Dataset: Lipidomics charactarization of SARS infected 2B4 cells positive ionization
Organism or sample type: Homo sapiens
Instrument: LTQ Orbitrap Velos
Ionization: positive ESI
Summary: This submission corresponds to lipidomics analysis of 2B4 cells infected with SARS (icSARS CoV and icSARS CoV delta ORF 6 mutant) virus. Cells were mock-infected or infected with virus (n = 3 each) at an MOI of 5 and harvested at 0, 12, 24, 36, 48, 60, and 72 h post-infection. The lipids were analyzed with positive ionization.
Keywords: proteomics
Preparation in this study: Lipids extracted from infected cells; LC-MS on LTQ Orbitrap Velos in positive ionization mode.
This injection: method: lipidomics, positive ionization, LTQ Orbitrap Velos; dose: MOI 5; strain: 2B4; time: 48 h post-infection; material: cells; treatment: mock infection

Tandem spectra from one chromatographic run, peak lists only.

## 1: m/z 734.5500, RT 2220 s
184.011 = 100
185.013 = 26
186.002 = 12
376.232 = 8

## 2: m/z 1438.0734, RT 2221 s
705.597 = 5
706.581 = 91
720.658 = 12
732.585 = 100
733.548 = 5
734.574 = 6
746.571 = 14
889.615 = 6
915.642 = 8
916.632 = 5
917.736 = 8
918.742 = 5
1379.052 = 6

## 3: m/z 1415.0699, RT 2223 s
706.566 = 43
707.576 = 94
708.561 = 100
709.573 = 45
720.560 = 6
721.578 = 14
722.587 = 11
723.569 = 6
890.636 = 4
891.651 = 6
892.622 = 5
1356.003 = 8

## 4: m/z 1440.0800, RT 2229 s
706.541 = 58
707.555 = 92
708.560 = 50
720.649 = 9
721.665 = 12
722.643 = 7
732.571 = 55
733.583 = 100
734.564 = 68
746.595 = 8
747.577 = 12
748.565 = 10
890.624 = 6
916.645 = 7
917.697 = 7
1381.153 = 13

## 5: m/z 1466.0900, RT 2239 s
732.576 = 62
733.559 = 100
734.551 = 60
746.564 = 8
747.560 = 15
748.599 = 8
760.601 = 5
916.608 = 5
1407.109 = 8

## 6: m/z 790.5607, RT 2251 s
183.988 = 25
605.540 = 100
606.181 = 5
649.510 = 14

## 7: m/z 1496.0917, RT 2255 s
732.549 = 84
746.574 = 11
764.547 = 100
778.570 = 14
790.624 = 6
915.647 = 7
947.627 = 6
1437.097 = 6

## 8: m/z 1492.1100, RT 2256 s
732.567 = 61
733.580 = 88
734.586 = 47
746.685 = 8
747.609 = 12
748.610 = 8
758.586 = 53
759.586 = 100
760.578 = 68
772.678 = 8
773.611 = 12
774.535 = 10
916.731 = 5
917.674 = 5
942.687 = 6
943.816 = 4
1433.175 = 11

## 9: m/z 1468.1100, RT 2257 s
703.667 = 11
704.637 = 13
732.582 = 23
733.601 = 63
734.579 = 100
735.589 = 72
736.664 = 22
747.684 = 9
748.631 = 14
749.635 = 11
750.614 = 5
760.692 = 4
764.584 = 14
765.575 = 17
917.768 = 6
918.687 = 5
947.776 = 17
948.761 = 19
1409.123 = 10

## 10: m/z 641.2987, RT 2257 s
267.197 = 63
339.962 = 21
583.301 = 4
584.328 = 37
585.334 = 19
624.197 = 100

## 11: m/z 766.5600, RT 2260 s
184.014 = 100
185.006 = 17
186.004 = 6
525.318 = 5
625.535 = 30

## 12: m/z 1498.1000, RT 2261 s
707.578 = 5
732.591 = 68
733.579 = 83
734.580 = 41
746.643 = 15
747.623 = 12
748.658 = 10
764.583 = 55
765.584 = 100
766.595 = 98
778.706 = 7
779.729 = 12
780.668 = 8
790.650 = 4
791.626 = 7
792.691 = 10
915.743 = 4
916.716 = 5
917.657 = 4
948.706 = 4
949.694 = 5
1439.174 = 14

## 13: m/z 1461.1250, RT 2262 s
703.569 = 54
729.540 = 10
732.594 = 7
758.546 = 79
772.526 = 9
915.587 = 7
941.611 = 100

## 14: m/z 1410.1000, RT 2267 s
678.576 = 31
692.594 = 4
703.609 = 41
704.584 = 59
706.543 = 67
707.574 = 65
720.567 = 8
721.587 = 7
732.564 = 25
733.622 = 4
889.621 = 84
890.630 = 100

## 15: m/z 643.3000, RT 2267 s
267.229 = 35
268.290 = 14
269.247 = 15
340.042 = 5
341.062 = 5
342.040 = 11
625.038 = 7
626.221 = 100

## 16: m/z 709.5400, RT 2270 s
183.999 = 100
184.999 = 43
185.994 = 35
186.985 = 5
625.454 = 7

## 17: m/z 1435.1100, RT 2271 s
703.550 = 56
717.636 = 4
732.558 = 70
746.591 = 8
915.621 = 100

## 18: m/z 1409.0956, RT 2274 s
703.614 = 63
706.530 = 76
720.613 = 9
889.633 = 100

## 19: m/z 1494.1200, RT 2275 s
732.571 = 32
733.563 = 68
734.579 = 90
735.576 = 60
736.652 = 20
747.602 = 8
748.666 = 10
749.642 = 9
758.575 = 19
759.574 = 70
760.607 = 100
761.581 = 78
762.594 = 37
773.617 = 7
774.671 = 15
775.633 = 9
776.613 = 7
790.664 = 7
791.634 = 8
917.688 = 6
974.626 = 10
1435.126 = 15

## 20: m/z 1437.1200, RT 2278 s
678.739 = 7
679.684 = 8
703.703 = 35
704.543 = 54
705.656 = 27
706.821 = 5
732.620 = 38
733.682 = 60
734.583 = 51
759.606 = 5
888.890 = 4
915.550 = 32
916.632 = 100
917.619 = 66

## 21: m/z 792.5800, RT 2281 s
184.013 = 100
184.965 = 13
605.565 = 5
606.577 = 6
607.601 = 37
651.540 = 8

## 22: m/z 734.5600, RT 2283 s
184.029 = 100
185.033 = 31
186.038 = 13

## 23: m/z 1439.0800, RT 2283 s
706.548 = 95
707.560 = 84
720.533 = 11
721.643 = 14
732.579 = 92
733.578 = 100
746.611 = 12
747.583 = 13
889.606 = 6
890.642 = 7
916.666 = 5
1380.145 = 8

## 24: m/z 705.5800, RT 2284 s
184.033 = 100
185.030 = 27
186.081 = 11
687.557 = 17

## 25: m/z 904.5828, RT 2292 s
339.339 = 8
560.344 = 12
586.584 = 11
602.306 = 16
603.650 = 19
604.611 = 15
605.643 = 53
631.695 = 20
650.333 = 9
721.753 = 26
734.310 = 11
747.656 = 10
758.464 = 10
759.772 = 21
760.681 = 11
762.427 = 8
766.521 = 9
802.623 = 56
809.569 = 12
818.532 = 8
819.656 = 14
822.789 = 13
827.537 = 18
845.620 = 16
858.798 = 9
868.688 = 12
886.471 = 100
887.624 = 76

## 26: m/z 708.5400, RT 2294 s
184.034 = 100
185.020 = 30
186.032 = 13

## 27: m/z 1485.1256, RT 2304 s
703.585 = 53
752.571 = 4
753.611 = 6
782.593 = 84
783.554 = 4
796.702 = 8
965.636 = 100

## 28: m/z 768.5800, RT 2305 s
184.016 = 100
184.984 = 28
186.000 = 10
625.560 = 5
627.534 = 30

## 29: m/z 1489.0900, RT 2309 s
706.570 = 73
707.553 = 63
720.562 = 11
721.584 = 9
732.619 = 6
733.616 = 5
756.652 = 5
757.542 = 5
758.680 = 5
782.581 = 90
783.592 = 100
784.626 = 6
796.685 = 12
797.613 = 17
890.723 = 6
965.652 = 5
966.677 = 11
967.753 = 4
1430.063 = 9

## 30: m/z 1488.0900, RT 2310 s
705.558 = 4
706.543 = 81
720.515 = 11
732.625 = 4
756.599 = 7
758.542 = 5
782.546 = 100
783.529 = 9
796.595 = 15
889.589 = 4
965.580 = 8
966.638 = 7
1428.990 = 7

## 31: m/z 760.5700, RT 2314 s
184.037 = 100
185.019 = 26
186.027 = 10

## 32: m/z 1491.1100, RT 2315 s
732.595 = 96
733.561 = 92
746.656 = 14
747.593 = 13
758.586 = 93
759.576 = 100
772.595 = 14
773.626 = 12
915.613 = 6
916.656 = 4
941.642 = 5
942.769 = 8
1432.119 = 14

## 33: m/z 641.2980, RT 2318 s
267.224 = 70
339.988 = 22
623.402 = 11
624.268 = 100

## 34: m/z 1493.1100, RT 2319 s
732.572 = 43
733.541 = 87
734.551 = 86
735.560 = 35
746.573 = 8
747.601 = 10
748.707 = 11
749.689 = 5
758.565 = 43
759.590 = 95
760.575 = 100
761.588 = 43
772.663 = 6
773.581 = 11
774.619 = 19
775.702 = 5
916.697 = 4
917.700 = 6
942.728 = 6
943.706 = 8
944.733 = 5
1434.117 = 17

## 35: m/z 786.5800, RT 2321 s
184.008 = 100
184.999 = 29
186.006 = 13
645.487 = 23
727.502 = 5
743.469 = 23

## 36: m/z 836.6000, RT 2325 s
184.008 = 100
184.991 = 22
186.012 = 4
651.547 = 22

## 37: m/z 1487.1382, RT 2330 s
705.613 = 62
719.685 = 4
782.582 = 100
783.549 = 7
784.662 = 5
796.671 = 8
965.615 = 93
966.635 = 6
967.689 = 8

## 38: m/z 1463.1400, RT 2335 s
705.617 = 60
758.607 = 100
772.626 = 10
941.670 = 95

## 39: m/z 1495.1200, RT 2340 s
705.635 = 42
732.677 = 10
733.693 = 42
734.613 = 30
735.613 = 41
736.595 = 97
737.667 = 80
748.769 = 8
750.706 = 12
751.685 = 11
758.582 = 66
759.715 = 100
760.615 = 53
761.633 = 64
762.678 = 52
763.676 = 39
772.747 = 8
773.658 = 17
787.746 = 7
790.561 = 75
792.730 = 21
804.626 = 8
916.655 = 9
941.732 = 12
942.711 = 10
973.646 = 71
975.747 = 9
1436.135 = 30

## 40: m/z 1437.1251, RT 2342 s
705.610 = 69
732.553 = 99
746.605 = 9
915.598 = 100

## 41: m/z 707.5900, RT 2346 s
184.034 = 100
185.029 = 30
186.014 = 11
689.615 = 7

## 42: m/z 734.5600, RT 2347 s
184.031 = 100
185.026 = 32
186.026 = 12
350.228 = 6

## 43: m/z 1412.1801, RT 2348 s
705.610 = 52
706.621 = 100
707.606 = 57
720.620 = 5
888.703 = 15
889.691 = 56
890.648 = 44

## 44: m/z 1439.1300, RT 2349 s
705.634 = 33
706.625 = 75
707.610 = 41
720.704 = 6
721.751 = 6
732.594 = 57
733.595 = 100
734.666 = 51
746.664 = 5
747.614 = 9
748.652 = 6
915.645 = 30
916.688 = 82
917.643 = 54
1380.126 = 4

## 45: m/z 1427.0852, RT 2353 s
705.657 = 37
706.687 = 69
707.602 = 45
720.618 = 68
721.565 = 100
722.529 = 45
734.669 = 10
735.599 = 7
736.609 = 4
903.637 = 37
904.611 = 93
905.711 = 87

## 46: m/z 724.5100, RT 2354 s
359.251 = 18
360.246 = 33
361.259 = 24
364.253 = 73
365.239 = 100
366.247 = 58
583.536 = 5
668.378 = 8
706.524 = 35

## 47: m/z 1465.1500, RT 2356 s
705.585 = 38
706.589 = 59
707.642 = 36
720.673 = 6
721.639 = 6
732.582 = 21
733.575 = 21
758.596 = 58
759.588 = 100
760.592 = 54
772.683 = 6
773.674 = 8
774.729 = 4
941.651 = 35
942.640 = 93
943.663 = 66
1406.012 = 6

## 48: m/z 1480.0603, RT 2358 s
720.592 = 51
721.650 = 65
722.636 = 41
732.699 = 20
733.633 = 22
734.672 = 30
735.649 = 12
746.706 = 19
747.644 = 25
748.639 = 22
758.592 = 75
759.646 = 100
760.682 = 67
766.576 = 7
772.589 = 6
773.670 = 7
774.750 = 19
775.887 = 5
845.550 = 6
905.616 = 6
925.097 = 5
942.757 = 5
943.714 = 6
1421.161 = 11

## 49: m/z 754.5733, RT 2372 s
184.042 = 55
571.467 = 19
599.500 = 5
613.538 = 23
695.492 = 100

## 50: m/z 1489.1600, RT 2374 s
705.581 = 46
706.658 = 5
782.671 = 5
783.597 = 6
784.626 = 100
798.727 = 7
966.736 = 6
967.677 = 84

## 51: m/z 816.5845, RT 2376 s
183.985 = 100
550.312 = 18
631.583 = 18
675.551 = 17
